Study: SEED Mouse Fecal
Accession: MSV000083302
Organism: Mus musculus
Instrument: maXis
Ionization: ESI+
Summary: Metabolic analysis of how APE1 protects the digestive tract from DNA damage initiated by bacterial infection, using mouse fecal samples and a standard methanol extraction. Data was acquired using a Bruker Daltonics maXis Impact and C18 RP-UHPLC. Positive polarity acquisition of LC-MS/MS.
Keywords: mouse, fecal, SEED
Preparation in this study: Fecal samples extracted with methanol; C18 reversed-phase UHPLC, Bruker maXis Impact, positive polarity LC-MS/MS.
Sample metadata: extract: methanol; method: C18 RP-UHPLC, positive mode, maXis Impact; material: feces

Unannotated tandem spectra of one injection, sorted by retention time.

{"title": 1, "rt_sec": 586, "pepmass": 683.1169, "mz": [683.1136,197.0759,117.0889,175.1305,447.2867,133.0857,255.1169,505.3269,181.0817,209.0752,123.0399,137.0558,563.3699,621.4083,432.2664,195.0996,115.0737,311.1421,233.1730,123.0788,193.0811,461.2804,221.1117,389.2465,157.1209,89.0597,237.1072,211.0932,329.1520,87.0428,108.0838,391.2289,679.4387,374.2204,679.6794,179.0660], "intensity": [100.0,3.7,3.4,2.9,2.7,2.5,2.4,2.3,2.2,2.2,2.1,2.1,2.0,1.9,1.9,1.9,1.8,1.8,1.8,1.8,1.8,1.8,1.7,1.7,1.7,1.6,1.6,1.6,1.6,1.6,1.5,1.5,1.4,1.4,1.4,1.4]}

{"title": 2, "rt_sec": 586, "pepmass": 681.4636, "mz": [679.4351,175.1319,678.9324,123.0398,181.0827,679.1794,447.2887,237.1072,329.1518,389.2454,505.3221,197.0752,679.6800,117.0899,403.2418,133.0854,223.0911,157.1195,255.1177,678.4483,209.0764,409.2611,678.1035,438.2780,137.0578,621.4041,461.2855,433.2720,563.3653,115.0756,341.1484,87.0428,271.1116,410.2544,179.0652,679.3223], "intensity": [100.0,80.6,77.7,71.2,69.8,69.8,69.3,63.5,61.9,61.4,57.3,55.4,53.8,52.9,52.9,50.0,49.4,49.2,48.7,47.6,46.5,46.4,45.8,44.6,44.3,44.0,43.7,42.9,42.1,41.7,41.5,39.3,38.3,37.6,37.2,37.1]}

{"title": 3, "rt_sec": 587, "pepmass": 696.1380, "mz": [123.0401,447.2844,692.7786,389.2469,693.1128,209.0765,181.0818,175.1314,137.0557,197.0747,692.4421,117.0889,255.1179,409.2596,211.0919,679.4462,505.3270,563.3702,621.4099,237.1089,425.2552,693.4431,512.3125,267.1154,329.1529,251.1243,363.1904,433.2728,483.2966,133.0845,479.2721,454.7778,653.4014,381.1846,438.2784,89.0588], "intensity": [100.0,99.1,84.6,81.6,81.1,75.5,73.7,71.8,67.1,67.1,67.0,64.0,62.9,62.9,62.0,60.3,59.2,57.1,56.7,56.2,52.4,48.6,46.9,46.1,42.7,40.8,39.9,39.0,37.6,36.9,36.5,36.2,35.9,35.4,34.5,33.7]}

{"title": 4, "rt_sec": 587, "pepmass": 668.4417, "mz": [668.4377,123.0409,117.0899,237.1067,175.1298,329.1555,255.1176,181.0817,137.0558,99.0797,195.0956,209.0754,197.0762,447.2894,157.1181,435.2552,449.2689,89.0589,108.0850,253.1027,211.0917,311.1467,179.0652,235.1274,193.0820,251.1249,233.1715,223.0906,369.1884,621.4076,115.0740,563.3713,551.3283,389.2467,377.2143,505.3416], "intensity": [100.0,4.5,4.4,3.7,3.6,3.2,3.1,3.1,3.1,3.0,3.0,2.8,2.6,2.5,2.5,2.4,2.4,2.2,2.1,2.1,2.1,2.1,2.1,2.0,1.9,1.9,1.8,1.8,1.8,1.8,1.7,1.7,1.7,1.7,1.7,1.6]}

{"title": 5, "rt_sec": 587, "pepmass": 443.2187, "mz": [123.0400,181.0813,197.0769,255.1186,137.0558,183.0604,223.0925,177.0874,237.1076,195.0959,139.0712,295.1458,441.2409,179.0650,251.1220,443.2194,193.0814,137.0931,211.0926,153.0518,123.0799,237.1425,179.1031,209.0780,279.1190,235.1284,311.1459,165.0513,121.0973,441.2009,163.0720,221.1108,239.0892,283.1090,253.1029,111.0795], "intensity": [100.0,54.3,48.4,44.9,30.9,29.6,25.9,25.6,23.8,22.8,19.5,19.4,19.4,18.0,17.8,17.1,16.4,16.3,16.2,15.7,15.2,15.2,14.7,14.5,14.2,14.0,13.9,13.7,13.4,12.4,11.8,10.8,10.8,10.4,9.8,9.5]}

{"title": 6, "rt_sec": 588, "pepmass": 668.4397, "mz": [668.4366,123.0402,197.0764,117.0902,175.1300,137.0560,181.0825,211.0915,621.4086,389.2459,563.3665,195.0982,108.0850,133.0838,505.3240,237.1074,193.0804,447.2839,87.0429,99.0790,409.2581,209.0768,497.3093,255.1165,115.0733,253.1039,623.3927,157.1215,439.2698,295.1474,311.1400,507.3103,329.1492,251.1225], "intensity": [100.0,5.5,4.1,3.6,3.3,2.9,2.6,2.6,2.4,2.3,2.3,2.3,2.1,2.1,2.1,2.0,2.0,2.0,2.0,1.9,1.8,1.8,1.8,1.8,1.8,1.8,1.7,1.7,1.6,1.6,1.6,1.5,1.5,1.5]}

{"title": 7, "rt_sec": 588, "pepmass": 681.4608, "mz": [447.2860,678.4406,678.1041,175.1311,679.4451,117.0901,123.0405,563.3643,389.2483,677.7664,505.3262,197.0754,621.4087,137.0560,403.2439,133.0854,195.0970,255.1163,490.3052,667.4176,380.2380,271.1112,251.1209,115.0737,211.0921,151.0830,99.0803,435.2532,432.2575,467.3013,409.2587,179.0654,375.2261,438.2777,157.1199,223.0916], "intensity": [100.0,99.7,93.0,79.2,78.9,76.4,71.2,66.0,63.5,62.9,62.0,61.7,54.2,51.1,48.4,47.1,47.0,46.0,45.9,45.3,45.0,44.2,43.6,41.9,41.5,40.9,40.0,40.0,39.9,38.8,38.7,38.5,38.1,37.8,37.6,37.3]}

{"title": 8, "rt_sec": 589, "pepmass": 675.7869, "mz": [123.0403,329.1536,389.2454,447.2875,117.0895,197.0750,432.2624,255.1160,115.0749,209.0745,377.2084,673.4937,673.5250,181.0821,505.3260,369.1822,177.1121,133.0851,563.3687,151.0836,175.1314,193.0809,621.4087,667.4124,195.0960,577.3662,548.3470,490.3041,438.2799,461.2837,137.0561,551.3318,223.0908,89.0597,493.2865,673.3569], "intensity": [100.0,87.2,67.7,67.6,56.5,55.8,54.9,50.5,49.6,48.9,48.4,47.6,47.3,47.2,44.8,44.1,43.9,41.5,41.5,40.2,40.0,39.1,38.5,36.9,36.4,35.7,35.4,35.1,34.4,33.3,32.6,31.7,31.5,31.2,31.1,31.1]}

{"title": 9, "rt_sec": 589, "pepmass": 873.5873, "mz": [873.5859,505.3266,621.4067,117.0892,563.3666,679.4504,389.2451,447.2861,737.4921,175.1307,795.5312,186.1208,99.0788,853.5715,233.1713,680.4504,796.5364,157.1181,215.1424,738.4983,157.1006,622.4127,177.1135,854.5732,331.2034,123.0395,564.3700,133.0840,313.1954,853.8839,371.2343,81.0300,181.0807,506.3272,87.0435,677.4323], "intensity": [100.0,3.6,3.4,3.3,3.0,3.0,2.9,2.6,2.6,2.4,2.1,1.6,1.5,1.5,1.4,1.3,1.2,1.1,1.1,1.0,0.9,0.9,0.8,0.8,0.8,0.8,0.8,0.8,0.7,0.7,0.7,0.7,0.6,0.6,0.6,0.6]}

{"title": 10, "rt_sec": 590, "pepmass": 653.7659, "mz": [653.7599,123.0398,117.0897,389.2451,447.2820,193.0806,175.1301,563.3671,137.0550,197.0753,115.0737,505.3239,209.0743,181.0793,621.4026,405.2377,255.1194,409.2637,521.3224,329.1526,637.4043,237.1058,371.2364,380.2371,233.1704,133.0838,463.2830,253.0999,651.3224,87.0436,433.2678,503.3181,475.2982,211.0903,446.2740,449.2630], "intensity": [100.0,6.8,5.7,5.1,3.9,3.7,3.4,3.3,3.3,3.3,2.8,2.6,2.5,2.5,2.4,2.3,2.2,2.2,2.1,2.1,2.1,2.1,2.1,2.1,2.1,2.0,1.9,1.9,1.9,1.8,1.8,1.8,1.8,1.8,1.8,1.7]}

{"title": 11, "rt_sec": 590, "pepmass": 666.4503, "mz": [663.4242,447.2870,117.0883,389.2465,123.0394,663.0901,237.1068,197.0762,505.3252,621.4095,255.1177,563.3679,468.2905,137.0545,391.2281,181.0809,381.2293,439.2696,157.1201,329.1500,449.2629,623.3859,410.2526,195.0967,209.0744,175.1327,497.3167,409.2558,99.0792,666.4423,81.0310,177.1090,555.3528,133.0843,211.0931], "intensity": [100.0,91.5,74.8,66.8,64.4,63.3,59.0,57.2,57.0,57.0,53.7,48.6,44.5,44.0,43.6,42.7,40.3,39.8,38.8,38.6,38.5,37.9,37.6,35.8,35.8,35.4,32.8,30.6,29.9,29.1,29.0,28.9,28.6,28.4,28.3]}

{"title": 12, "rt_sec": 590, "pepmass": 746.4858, "mz": [746.4830,133.0842,117.0892,123.0389,177.1100,89.0581,329.1525,181.0814,137.0555,197.0739,385.1794,191.1240,175.1297,99.0790,195.0973,103.0739,255.1173,743.5862,447.2792,147.0988,237.1050,115.0745,271.1122,193.0798,387.1938,490.3055,739.4628,211.0912,411.2356,311.1413,157.1200,233.1700,439.2678,449.2665,179.0633,477.2943], "intensity": [100.0,3.2,3.1,3.1,2.8,2.7,2.4,2.2,2.2,2.2,2.0,1.8,1.8,1.8,1.8,1.7,1.6,1.6,1.6,1.6,1.5,1.4,1.4,1.3,1.3,1.3,1.2,1.2,1.2,1.2,1.1,1.1,1.1,1.1,1.1,1.1]}

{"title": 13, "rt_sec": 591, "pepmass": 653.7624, "mz": [653.7590,123.0393,117.0882,447.2826,505.3203,137.0542,389.2415,175.1293,157.1201,255.1159,99.0796,621.4065,195.0966,405.2397,233.1700,237.1042,197.0750,563.3653,181.0784,133.0846,329.1519,115.0734,446.2773,388.2353,235.1259,637.4037,223.0883,209.0763,295.1491,108.0838,313.1905,267.1137,463.2813,503.3050,438.2777], "intensity": [100.0,4.1,3.4,3.3,3.1,2.6,2.2,2.2,2.1,2.1,2.0,2.0,2.0,1.9,1.9,1.8,1.8,1.7,1.7,1.6,1.6,1.6,1.5,1.3,1.3,1.3,1.3,1.3,1.3,1.3,1.2,1.2,1.2,1.2,1.2]}

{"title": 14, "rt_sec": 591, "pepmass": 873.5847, "mz": [873.5836,563.3652,679.4447,621.4065,447.2853,505.3246,737.4859,117.0895,389.2423,795.5275,175.1297,853.5637,233.1693,157.1010,157.1193,186.1193,738.4907,680.4518,622.4084,506.3274,564.3701,796.5306,854.5690,313.1945,99.0784,215.1412,331.2027,390.2443,133.0838,448.2857,123.0390,503.3080,89.0586,824.1980,824.5251,429.2771], "intensity": [100.0,3.3,3.2,3.1,2.7,2.7,2.6,2.4,2.1,2.0,1.7,1.4,1.3,1.2,1.2,1.2,1.2,1.0,1.0,0.9,0.9,0.9,0.8,0.8,0.8,0.7,0.7,0.6,0.6,0.6,0.6,0.5,0.5,0.5,0.5,0.5]}

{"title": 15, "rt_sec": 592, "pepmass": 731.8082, "mz": [731.8058,133.0836,117.0887,123.0387,177.1094,89.0583,181.0806,115.0723,197.0748,729.5445,237.1033,175.1306,329.1513,417.2532,209.0762,137.0553,377.2068,453.2792,147.0984,87.0429,389.2402,157.1180,193.0783,447.2735,535.3310,211.0900,311.1414,253.1024,505.3207,403.2370,195.0941,415.1880,255.1162,410.2497,413.1643,357.1424], "intensity": [100.0,3.9,3.5,2.4,2.0,1.9,1.8,1.8,1.7,1.5,1.5,1.5,1.5,1.5,1.4,1.4,1.4,1.4,1.3,1.3,1.2,1.2,1.2,1.2,1.2,1.2,1.2,1.2,1.1,1.1,1.1,1.1,1.1,1.1,1.1,1.1]}

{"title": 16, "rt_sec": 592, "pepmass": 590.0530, "mz": [590.0521,587.4891,587.5363,123.0396,197.0758,329.1527,588.4893,137.0549,181.0823,588.5386,447.2848,563.3623,195.0944,269.1308,255.1154,209.0761,505.3319,271.1110,313.1922,529.4471,311.1432,183.0603,237.1046,211.0875,327.1348,389.2409,267.1137,221.1102,123.0788,587.4130,587.2779,331.2026,253.1371,409.7594,179.0659,283.1069], "intensity": [100.0,13.7,11.6,8.4,6.5,5.5,4.9,4.8,4.6,4.4,4.2,4.0,3.8,3.8,3.7,3.3,3.2,3.2,3.1,3.0,3.0,2.8,2.7,2.7,2.6,2.6,2.6,2.6,2.5,2.5,2.2,2.1,2.0,2.0,1.9,1.9]}

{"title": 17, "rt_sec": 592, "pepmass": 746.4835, "mz": [746.4802,117.0898,133.0838,177.1102,123.0395,175.1298,255.1155,197.0760,329.1503,181.0795,737.4898,137.0552,209.0739,253.0997,469.2784,195.0984,447.2866,385.1793,147.0983,89.0580,563.3652,193.0823,99.0787,505.3210,369.1811,233.1696,253.1351,183.0604,403.1918,743.5551,387.1918,211.0907,186.1223,389.2394,440.2572,144.0743], "intensity": [100.0,4.0,3.7,3.4,3.3,2.6,2.3,2.0,2.0,1.9,1.9,1.9,1.9,1.7,1.6,1.6,1.6,1.6,1.6,1.6,1.6,1.6,1.5,1.5,1.5,1.5,1.5,1.4,1.4,1.4,1.4,1.4,1.4,1.3,1.3,1.3]}

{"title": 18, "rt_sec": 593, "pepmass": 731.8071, "mz": [731.8051,133.0835,117.0887,123.0400,137.0551,505.3169,89.0579,157.1189,175.1298,99.0778,181.0797,255.1140,177.1106,329.1487,729.5695,563.3517,237.1052,433.2714,195.0956,197.0749,369.1783,235.1261,87.0426,209.0750,211.0907,311.1414,233.1708,115.0730,186.1195,385.1751,679.4396,476.2903,223.0883,397.1744,147.0970,468.2877], "intensity": [100.0,3.4,3.3,3.0,2.2,2.0,1.7,1.7,1.7,1.6,1.6,1.6,1.5,1.5,1.4,1.4,1.4,1.4,1.4,1.4,1.3,1.3,1.3,1.3,1.2,1.2,1.2,1.2,1.1,1.1,1.1,1.1,1.1,1.1,1.1,1.1]}

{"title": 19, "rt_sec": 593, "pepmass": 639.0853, "mz": [639.0828,123.0401,389.2424,447.2860,117.0888,197.0748,137.0552,175.1294,563.3614,505.3233,621.4062,295.1465,181.0799,209.0757,223.0892,255.1156,329.1498,424.2617,237.1059,193.0789,179.0642,211.0900,419.2578,341.1519,351.2211,307.1478,635.9066,165.0486,108.0838,637.2859,137.1017,207.0936,635.6498,535.3325,221.1096,195.0932], "intensity": [100.0,5.3,4.2,3.6,3.4,3.4,3.3,3.2,2.9,2.8,2.5,2.4,2.3,2.3,2.1,2.0,2.0,2.0,1.9,1.8,1.8,1.8,1.7,1.7,1.6,1.6,1.5,1.5,1.5,1.5,1.5,1.5,1.5,1.4,1.4,1.4]}

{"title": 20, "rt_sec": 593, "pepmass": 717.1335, "mz": [717.1297,117.0892,123.0395,133.0839,255.1152,209.0746,137.0536,197.0743,329.1512,175.1299,181.0803,237.1058,233.1711,715.4537,223.0875,715.5502,89.0580,681.4212,177.1071,369.1790,157.1191,424.2598,439.2703,388.2361,389.2375,410.2486,653.3923,325.1536,714.4618,453.2786,403.1846,367.2086,391.2224,115.0734,193.0809,593.3680], "intensity": [100.0,4.0,3.9,3.6,3.3,2.7,2.4,2.4,2.4,2.2,2.0,1.8,1.7,1.6,1.6,1.6,1.5,1.4,1.4,1.4,1.4,1.4,1.3,1.3,1.3,1.3,1.3,1.3,1.3,1.2,1.2,1.2,1.2,1.2,1.2,1.1]}

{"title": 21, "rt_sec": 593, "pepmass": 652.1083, "mz": [197.0759,447.2823,329.1482,209.0770,123.0396,505.3211,389.2441,193.0782,117.0886,181.0797,195.0954,405.2399,251.1208,255.1153,463.2801,237.1021,137.0540,179.0647,648.7435,563.3593,649.3270,295.1468,351.2122,345.1448,309.1593,409.2605,637.3990,347.1980,123.0775,235.1264,183.0564,179.1001,283.1120,467.2993,504.3210,417.7622], "intensity": [100.0,96.3,85.3,81.9,76.1,75.3,72.6,68.8,65.1,63.2,62.3,61.3,60.6,60.3,59.5,58.7,57.9,57.2,55.7,55.4,52.5,52.2,51.3,50.2,49.3,48.2,47.8,46.6,45.7,45.5,44.8,42.0,41.4,41.4,40.8,40.3]}

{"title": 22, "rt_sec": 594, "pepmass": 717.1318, "mz": [717.1298,117.0882,133.0838,175.1290,123.0391,329.1480,197.0744,177.1090,181.0795,209.0739,621.3964,89.0589,99.0788,147.0982,715.5439,211.0883,137.0549,505.3234,715.4460,669.3871,193.0800,670.3933,653.3932,380.2407,157.1194,409.2513,679.4379,447.2859,255.1141,425.2538,283.1066,271.1116,461.2832,115.0730,223.0907,267.1153], "intensity": [100.0,3.2,3.2,2.7,2.6,2.4,2.1,2.1,2.0,2.0,1.9,1.8,1.7,1.7,1.7,1.7,1.6,1.6,1.6,1.5,1.5,1.5,1.5,1.4,1.4,1.4,1.4,1.4,1.3,1.3,1.3,1.2,1.2,1.2,1.2,1.2]}

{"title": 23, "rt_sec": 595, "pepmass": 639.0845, "mz": [639.0823,117.0890,123.0395,197.0742,181.0795,209.0749,175.1290,211.0888,137.0550,505.3221,255.1123,621.4063,438.2792,115.0739,447.2808,237.1061,193.0788,482.3029,329.1516,235.1268,424.2635,251.1214,389.2351,253.0972,267.1146,419.2515,477.2931,361.2131,535.3317,563.3655,87.0425,331.2057,157.1171,271.1097,637.3636,395.2448], "intensity": [100.0,3.9,3.3,3.1,2.9,2.5,2.4,2.4,2.3,2.3,2.3,2.2,2.2,2.1,2.1,2.1,2.0,2.0,2.0,1.9,1.8,1.8,1.8,1.8,1.7,1.7,1.7,1.6,1.6,1.6,1.5,1.5,1.5,1.4,1.4,1.4]}

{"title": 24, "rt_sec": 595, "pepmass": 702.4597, "mz": [702.4535,123.0390,255.1162,197.0733,117.0885,133.0824,175.1284,699.5348,209.0728,329.1514,181.0803,385.1764,253.1007,115.0746,237.1042,193.0802,195.0951,137.0536,233.1678,211.0905,179.0651,157.1186,87.0421,447.2814,419.2509,269.1298,446.2731,267.1151,223.0873,387.1886,477.2926,99.0767,695.4340,295.1455,403.1863,123.0787], "intensity": [100.0,5.3,3.8,3.7,3.6,3.0,2.8,2.8,2.8,2.8,2.7,2.5,2.5,2.4,2.3,2.3,2.3,2.1,2.1,2.1,2.0,1.9,1.9,1.8,1.8,1.8,1.7,1.7,1.7,1.7,1.6,1.6,1.6,1.5,1.5,1.5]}

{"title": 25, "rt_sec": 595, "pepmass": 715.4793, "mz": [117.0888,123.0405,712.1258,133.0832,669.3918,712.4473,702.3871,670.3967,711.7874,505.3228,99.0793,447.2844,237.1037,563.3606,175.1301,209.0756,197.0755,255.1142,177.1099,713.5515,181.0785,483.2935,679.4456,195.0955,137.0537,389.2467,115.0737,490.2962,621.4048,179.0657,193.0767,89.0575,431.2697,267.1155,233.1689,479.2748], "intensity": [100.0,92.2,91.9,91.2,83.6,82.7,74.4,72.4,66.6,65.8,63.8,63.0,62.7,61.5,59.3,58.0,56.9,56.0,54.2,52.5,52.4,52.4,50.4,50.0,48.1,45.5,45.3,45.3,45.1,44.9,44.4,43.9,43.3,41.6,40.6,40.6]}

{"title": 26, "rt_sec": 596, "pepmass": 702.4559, "mz": [702.4527,117.0886,133.0832,123.0387,137.0549,157.1174,197.0739,329.1512,255.1149,175.1293,115.0719,209.0749,505.3257,181.0797,99.0788,385.1789,195.0951,193.0791,447.2798,621.4066,389.2433,563.3617,461.2775,253.0997,87.0422,89.0584,699.5345,387.1886,377.2065,223.0885,409.2541,151.0815,295.1440,313.1541,233.1697,369.1776], "intensity": [100.0,3.4,2.7,2.6,2.6,2.6,2.4,2.2,2.2,2.1,2.0,1.9,1.9,1.9,1.8,1.7,1.7,1.7,1.7,1.6,1.6,1.5,1.5,1.3,1.3,1.3,1.3,1.3,1.2,1.2,1.2,1.2,1.2,1.2,1.2,1.2]}

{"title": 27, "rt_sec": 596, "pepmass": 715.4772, "mz": [123.0391,712.4459,679.4415,712.1157,711.7874,209.0741,447.2827,175.1288,117.0885,133.0831,702.3830,505.3230,181.0807,563.3625,255.1137,197.0739,99.0791,380.2352,711.4352,438.2757,454.2746,329.1505,137.0536,425.2469,669.3871,713.5421,512.3130,195.0942,653.3915,409.2581,541.3345,512.8150,87.0424,237.1051,537.3116,621.3995], "intensity": [100.0,96.6,93.7,92.6,86.8,79.3,79.3,77.8,77.1,76.9,66.6,65.8,65.2,61.3,58.9,56.8,53.6,53.3,52.0,50.1,49.5,49.4,48.3,48.1,47.7,47.3,46.8,46.5,46.4,45.1,44.4,44.3,43.8,43.8,42.8,42.7]}

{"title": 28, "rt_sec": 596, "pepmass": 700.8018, "mz": [123.0389,133.0824,117.0890,329.1472,175.1283,197.0735,137.0539,209.0727,181.0800,115.0722,447.2808,255.1162,679.4476,697.4403,151.0792,621.3995,385.1745,99.0778,409.2538,237.1042,433.2663,157.1182,325.1556,211.0897,563.3643,389.2420,461.2751,435.2457,490.2990,341.1464,377.2079,233.1680,697.7727,235.1239,431.2653,698.4598], "intensity": [100.0,85.6,80.4,77.8,72.3,68.3,66.7,65.9,65.7,65.2,61.9,61.5,61.5,61.2,57.0,57.0,54.9,52.7,50.2,48.9,46.8,46.0,45.8,45.6,44.7,43.7,42.7,42.5,42.2,40.5,40.2,38.9,38.6,37.7,37.7,37.6]}

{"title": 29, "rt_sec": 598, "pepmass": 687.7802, "mz": [687.7770,123.0387,685.5557,329.1480,175.1294,197.0725,117.0881,255.1111,685.4197,99.0788,447.2768,115.0734,389.2406,157.1175,391.2210,505.3201,133.0821,233.1719,209.0746,181.0788,195.0943,313.1534,223.0883,237.1028,381.1766,177.1085,108.0832,439.2632,361.2089,449.2607,468.2832,388.2270,446.2766,137.0543,563.3582,621.4010], "intensity": [100.0,3.9,3.1,3.0,2.8,2.7,2.6,2.4,2.4,2.3,2.1,2.1,1.9,1.8,1.7,1.7,1.7,1.6,1.6,1.5,1.5,1.5,1.4,1.4,1.4,1.3,1.3,1.3,1.3,1.3,1.3,1.2,1.2,1.2,1.2,1.2]}

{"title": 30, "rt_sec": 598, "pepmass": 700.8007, "mz": [123.0389,117.0886,697.4447,447.2819,697.7757,461.2780,505.3204,255.1128,237.1039,697.1096,621.4028,197.0740,679.4460,133.0830,137.0544,175.1284,563.3661,157.1186,389.2422,329.1492,181.0791,490.2989,193.0785,667.4072,409.2546,519.3193,385.1713,319.1659,186.1198,377.2046,341.1494,432.2582,283.1064,195.0960], "intensity": [100.0,99.8,94.8,87.9,86.3,85.4,84.2,83.9,78.3,78.1,75.6,74.5,74.1,69.8,68.3,67.5,67.1,65.8,62.7,61.3,59.6,54.9,52.8,49.0,48.7,47.6,46.0,45.8,45.2,45.1,44.7,44.7,42.9,42.4]}

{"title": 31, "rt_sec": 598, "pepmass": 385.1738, "mz": [255.1145,123.0383,183.0581,121.0600,181.0812,197.0748,195.0915,137.0530,121.0978,179.0663,123.0777,237.1039,385.1746,221.1095,253.0982,164.0756,179.1022,383.1959,97.0621,251.0809,251.1189,209.0710,109.0992,223.0872,125.0189,253.1339,123.1119,95.0460,198.0773,133.1027,93.0664,193.0787,281.1305,383.1552,178.0907,137.0925], "intensity": [100.0,65.2,51.4,35.1,29.2,26.9,25.6,23.8,23.1,21.0,18.5,18.1,17.7,16.9,16.5,14.9,14.8,14.5,12.3,11.2,11.0,10.8,10.2,10.0,9.1,9.1,9.0,8.7,8.4,8.1,7.6,7.1,6.8,6.8,6.7,6.6]}

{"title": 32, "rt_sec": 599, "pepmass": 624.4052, "mz": [622.0120,624.4040,539.9905,558.0036], "intensity": [100.0,15.1,10.4,4.2]}

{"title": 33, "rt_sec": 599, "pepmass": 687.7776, "mz": [687.7747,117.0881,123.0391,685.5616,175.1279,505.3206,447.2809,439.2633,389.2403,181.0788,329.1474,137.0538,197.0723,679.4407,255.1131,157.1190,621.4026,665.4249,497.3032,563.3591,133.0827,195.0937,380.2344,681.4213,409.2563,468.2862,99.0776,685.4227,209.0723,237.1034,381.2235,211.0881,410.2456,313.1894,565.3397], "intensity": [100.0,3.9,3.1,2.4,2.4,2.3,2.3,2.1,1.9,1.9,1.9,1.8,1.8,1.5,1.5,1.4,1.4,1.4,1.4,1.3,1.3,1.2,1.2,1.2,1.2,1.2,1.1,1.1,1.1,1.1,1.0,1.0,1.0,1.0,1.0]}

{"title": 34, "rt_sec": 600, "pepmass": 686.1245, "mz": [621.4001,123.0387,329.1471,389.2378,563.3602,682.6725,175.1276,181.0791,679.4387,209.0739,505.3212,195.0952,447.2798,391.2193,682.7679,682.4266,137.0535,682.9263,683.4306,439.2635,237.1059,117.0884,255.1139,683.6161,233.1674,115.0733,683.1729,197.0737,223.0888,681.4146,381.1813,381.2242,683.1041,497.3026], "intensity": [100.0,92.5,91.1,80.1,76.5,76.4,75.7,74.6,74.5,73.8,72.8,72.1,71.9,65.9,64.6,63.6,63.3,62.4,61.0,60.5,58.6,57.1,54.9,52.7,50.3,49.9,48.3,46.6,46.4,44.5,44.2,43.0,41.9,41.8]}

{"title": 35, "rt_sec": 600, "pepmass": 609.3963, "mz": [609.3934,447.2816,123.0383,505.3176,137.0532,181.0788,389.2449,563.3610,438.2754,197.0723,409.2529,380.2326,175.1285,117.0895,329.1502,467.2961,179.0628,371.2303,496.3152,313.1879,251.1200,253.0972,193.0767,211.0892,237.1052,81.0293,448.2892,255.1145,115.0725,331.2022,221.1082,195.0936], "intensity": [100.0,4.4,3.6,2.8,2.7,2.3,2.2,2.2,2.0,1.9,1.9,1.8,1.8,1.8,1.6,1.5,1.4,1.3,1.3,1.3,1.2,1.2,1.1,1.1,1.1,1.1,1.1,1.0,1.0,1.0,1.0,1.0]}

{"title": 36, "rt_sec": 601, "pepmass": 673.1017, "mz": [673.0991,671.4131,389.2382,117.0874,447.2782,329.1471,181.0790,123.0394,175.1274,563.3605,197.0733,505.3232,671.5397,621.3984,446.2717,157.1190,313.1533,195.0924,209.0733,115.0729,405.2360,371.2311,133.0825,388.2313,233.1696,417.2540,367.1617,475.2899,311.1372,99.0769,137.0542,237.1045,671.3351,417.7525], "intensity": [100.0,3.8,3.1,3.1,3.1,2.9,2.9,2.8,2.6,2.6,2.5,2.2,2.1,1.9,1.9,1.8,1.8,1.7,1.7,1.6,1.6,1.6,1.6,1.5,1.5,1.5,1.4,1.4,1.4,1.3,1.3,1.3,1.3,1.2]}

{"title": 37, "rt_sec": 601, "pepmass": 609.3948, "mz": [609.3928,123.0387,447.2824,389.2425,505.3204,563.3568,438.2737,197.0723,137.0537,467.2977,380.2341,409.2554,448.2850,117.0888,295.1459,195.0951,179.0619,175.1271,506.3218,331.2007,251.1178,496.3179,193.0790,255.1104,123.0782,99.0769,267.1110,253.0958,607.2797,329.1484,157.0985,313.1891,221.1118,371.2289,237.1046], "intensity": [100.0,4.5,3.6,3.4,3.3,2.8,2.6,2.4,2.1,2.1,2.0,1.9,1.8,1.8,1.5,1.5,1.5,1.4,1.3,1.3,1.2,1.2,1.2,1.2,1.1,1.1,1.1,1.1,1.1,1.1,1.0,1.0,1.0,1.0,0.9]}

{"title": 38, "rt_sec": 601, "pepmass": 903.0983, "mz": [903.0969,563.3608,621.4008,447.2829,679.4405,737.4785,505.3205,901.5876,117.0879,795.5196,389.2392,186.1180,175.1283,853.5619,738.4828,233.1689,157.1170,796.5276,157.0978,680.4414,854.5597,331.2006,622.4062,506.3240,448.2830,564.3655,177.1129,99.0784,273.1812,215.1390,159.1326,115.0722,901.4182,206.1337], "intensity": [100.0,3.2,3.1,3.0,2.8,2.8,2.8,2.5,2.3,2.2,2.1,1.8,1.7,1.5,1.2,1.1,1.1,1.0,1.0,0.9,0.9,0.9,0.8,0.8,0.8,0.7,0.7,0.7,0.7,0.6,0.6,0.6,0.6,0.5]}

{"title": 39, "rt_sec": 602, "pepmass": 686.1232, "mz": [123.0382,117.0864,329.1469,197.0735,682.7687,255.1140,181.0781,682.4271,683.1013,621.4010,563.3626,447.2824,389.2368,195.0937,409.2509,175.1302,380.2330,505.3181,137.0530,468.2849,193.0792,410.2460,391.2200,679.4387,683.6016,237.1038,367.1627,438.2698,209.0730,683.4332,253.0966,381.2242,133.0829,385.1697,87.0421,223.0881], "intensity": [100.0,95.0,87.2,73.4,67.5,66.8,66.7,65.3,64.1,57.8,56.5,53.3,52.1,51.6,49.0,48.3,48.1,48.1,47.3,46.6,46.0,45.9,43.3,42.8,40.6,40.6,39.0,36.8,36.5,36.5,36.2,35.8,33.6,33.0,32.7,32.6]}

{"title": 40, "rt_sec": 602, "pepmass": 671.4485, "mz": [447.2799,123.0384,117.0880,329.1496,181.0789,389.2401,505.3199,446.2723,137.0543,175.1287,563.3596,621.4000,409.2564,157.1145,438.2713,313.1529,369.1765,417.2515,209.0720,133.0820,347.1944,388.2343,533.3318,637.3967,99.0770,195.0932,669.5228,351.2109,87.0404,475.2884], "intensity": [100.0,89.4,73.4,70.2,66.1,65.5,61.6,60.2,58.3,58.1,53.9,53.4,48.5,46.0,45.3,42.9,42.3,42.0,41.6,41.4,41.2,40.6,39.2,38.9,38.7,38.2,37.0,36.5,36.3,34.5]}
